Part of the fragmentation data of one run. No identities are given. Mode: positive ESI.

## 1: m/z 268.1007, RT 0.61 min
strong (>30%): 136.062
medium (5-30%): 197.056 268.105
weak (<5%): 208.072 250.083 137.046 196.072

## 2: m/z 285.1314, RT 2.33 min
strong (>30%): 285.131
medium (5-30%): 81.070 223.167 116.071 105.071 95.086 268.156 93.070 109.101 203.108 268.095 189.236 107.086 133.101

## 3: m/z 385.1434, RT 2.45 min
strong (>30%): 180.102 303.171
medium (5-30%): 124.076
weak (<5%): 138.092

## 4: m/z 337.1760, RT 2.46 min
strong (>30%): 164.071 182.081
medium (5-30%): 136.076 124.076

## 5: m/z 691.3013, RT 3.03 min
strong (>30%): 180.102 470.266 399.123
medium (5-30%): 301.155 345.181 275.139
weak (<5%): 166.086 305.185 126.091 179.095 218.081 178.087

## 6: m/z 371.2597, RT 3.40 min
strong (>30%): 353.248 371.261
medium (5-30%): 335.237 255.211 159.117 211.148 253.195 157.101 95.086 145.101 197.133 147.117 81.070 133.102

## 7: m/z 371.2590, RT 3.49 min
strong (>30%): 371.262 353.248
medium (5-30%): 335.238 159.117 157.101 145.102 107.086 95.086 147.117 81.070 173.133 171.117 133.101 211.148

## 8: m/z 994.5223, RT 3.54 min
strong (>30%): 355.264 373.274
medium (5-30%): 408.311 337.253
weak (<5%): 391.286 319.243 245.154 313.254 147.117 213.164 227.144 159.117 506.276 199.148

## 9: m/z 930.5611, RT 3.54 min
strong (>30%): 355.264 389.269 371.258 353.248 373.274
medium (5-30%): 442.319 335.238 407.280 211.148 889.091 227.143
weak (<5%): 398.819 259.172 780.388

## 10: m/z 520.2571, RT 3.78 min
strong (>30%): 387.254
medium (5-30%): 369.243 351.232 333.222
weak (<5%): 341.248 423.275 323.236 405.264 315.212 209.133 227.144 440.301 140.068 305.227

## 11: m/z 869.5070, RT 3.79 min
strong (>30%): 327.233 345.243 253.196
medium (5-30%): 355.264 373.274 489.322 159.118
weak (<5%): 309.222 107.967 91.889 489.226 245.153 488.226 281.225

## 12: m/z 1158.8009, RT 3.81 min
strong (>30%): 327.232 345.243
medium (5-30%): 253.196 309.222 363.253
weak (<5%): 398.291 761.517 91.890 281.227 251.180 231.139 271.206 159.117 145.101

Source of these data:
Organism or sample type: Mus musculus
Mass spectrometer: Q Exactive
Study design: Fecal metabolomics of mice lacking the bile acid regulators Fxr and Shp (double knockout) and wild type, of both sexes, to study sex differences in bile acid excretion and liver cancer risk. Two samples come from mice given a bile acid sequestrant (cholestyramine).
Preparation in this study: Feces homogenized in 50% MeOH/water 1:10 w/v, dried, resuspended with sulfadimethoxine standard. Kinetex polar C18 UPLC, Q Exactive Orbitrap, positive ESI, data-dependent MS/MS.
Extract: 50% methanol in water
Material: feces
Method: LC-MS/MS positive mode, Q Exactive, C18
Data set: Sex differences in HCC mouse fecal
